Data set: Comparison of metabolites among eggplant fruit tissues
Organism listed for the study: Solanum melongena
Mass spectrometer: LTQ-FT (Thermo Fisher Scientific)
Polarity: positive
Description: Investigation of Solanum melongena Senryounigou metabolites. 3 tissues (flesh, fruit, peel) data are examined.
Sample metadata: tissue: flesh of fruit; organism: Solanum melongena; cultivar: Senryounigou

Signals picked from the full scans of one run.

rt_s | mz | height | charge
2324 | 1119.601 | 9.0e2 | -
2326 | 681.406 | 2.3e3 | -
2326 | 405.197 | 9.4e2 | -
2326 | 618.362 | 7.8e2 | -
2329 | 532.348 | 2.2e3 | -
2329 | 601.335 | 2.1e3 | 1
2329 | 583.325 | 1.5e3 | -
2329 | 743.412 | 6.6e2 | -
2329 | 778.552 | 6.1e2 | -
2332 | 449.271 | 1.5e3 | -
2332 | 266.232 | 1.4e3 | -
2332 | 683.464 | 9.9e2 | -
2332 | 833.495 | 9.8e2 | -
2332 | 610.309 | 7.0e2 | -
2332 | 379.030 | 5.8e2 | -
2335 | 833.470 | 1.1e3 | -
2335 | 449.239 | 1.1e3 | -
2335 | 570.827 | 9.5e2 | -
2335 | 571.486 | 7.7e2 | -
2335 | 449.277 | 7.2e2 | -
2335 | 724.506 | 6.8e2 | -
2337 | 609.267 | 1.9e3 | 1
2337 | 467.297 | 1.4e3 | -
2337 | 810.393 | 1.3e3 | -
2337 | 811.376 | 6.5e2 | -
2337 | 1133.835 | 6.4e2 | -
2340 | 466.293 | 2.5e3 | -
2340 | 449.246 | 1.1e3 | -
2340 | 1124.739 | 1.0e3 | -
2340 | 1102.834 | 9.2e2 | -
2340 | 540.927 | 5.9e2 | -
2342 | 1123.707 | 2.9e3 | 1
2342 | 293.214 | 1.0e3 | -
2342 | 1140.745 | 9.1e2 | -
2342 | 1102.622 | 9.1e2 | -
2342 | 1124.780 | 9.1e2 | -
2342 | 811.464 | 8.9e2 | -
2342 | 1119.555 | 8.7e2 | -
2342 | 378.049 | 8.1e2 | -
2345 | 449.253 | 1.4e3 | -
2345 | 626.279 | 1.1e3 | -
2345 | 1139.701 | 1.1e3 | -
2345 | 1140.571 | 8.1e2 | -
2345 | 377.029 | 6.1e2 | -
2348 | 249.206 | 9.9e2 | -
2348 | 1103.791 | 8.0e2 | -
2348 | 376.053 | 7.8e2 | -
2350 | 724.491 | 2.0e3 | -
2350 | 761.518 | 1.5e3 | -
2350 | 378.030 | 1.1e3 | -
2350 | 685.448 | 8.0e2 | -
2350 | 738.508 | 7.9e2 | -
2350 | 687.460 | 6.8e2 | -
2350 | 559.843 | 5.9e2 | -
2353 | 725.495 | 1.5e3 | -
2353 | 1123.553 | 1.1e3 | -
2353 | 1139.564 | 9.1e2 | -
2353 | 540.592 | 8.3e2 | -
2353 | 707.414 | 7.3e2 | -
2356 | 810.326 | 1.1e3 | -
2356 | 308.001 | 9.9e2 | -
2356 | 188.017 | 9.5e2 | -
2356 | 378.057 | 6.9e2 | -
2358 | 378.016 | 1.9e3 | -
2358 | 376.019 | 1.8e3 | -
2358 | 609.229 | 1.3e3 | -
2358 | 513.320 | 9.1e2 | -
2358 | 744.452 | 7.4e2 | -
2361 | 189.015 | 7.8e2 | -
2361 | 1132.660 | 7.5e2 | -
2361 | 551.330 | 7.4e2 | -
2364 | 744.474 | 1.0e3 | -
2364 | 726.472 | 8.2e2 | -
2367 | 810.896 | 1.0e3 | -
2367 | 611.286 | 9.0e2 | -
2367 | 810.829 | 8.8e2 | -
2367 | 405.448 | 6.1e2 | -
2369 | 376.019 | 1.7e3 | -
2369 | 1132.833 | 1.1e3 | -
2369 | 607.265 | 9.7e2 | -
2369 | 782.570 | 9.1e2 | -
2369 | 1133.658 | 8.2e2 | -
2369 | 702.474 | 5.1e2 | -
2372 | 551.352 | 2.6e3 | -
2372 | 293.211 | 2.5e3 | -
2372 | 1142.660 | 9.5e2 | -
2372 | 235.169 | 5.5e2 | -
2372 | 707.487 | 5.1e2 | -
2375 | 850.544 | 2.6e3 | -
2375 | 599.409 | 2.6e3 | -
2375 | 378.016 | 1.8e3 | -
2375 | 597.303 | 1.3e3 | -
2375 | 743.508 | 1.3e3 | 1
2375 | 470.357 | 1.0e3 | -
2375 | 540.927 | 8.0e2 | -
2375 | 609.319 | 7.1e2 | -
2375 | 304.647 | 6.8e2 | -
2378 | 740.532 | 9.1e2 | -
2378 | 707.431 | 8.2e2 | -
2378 | 811.464 | 7.9e2 | -
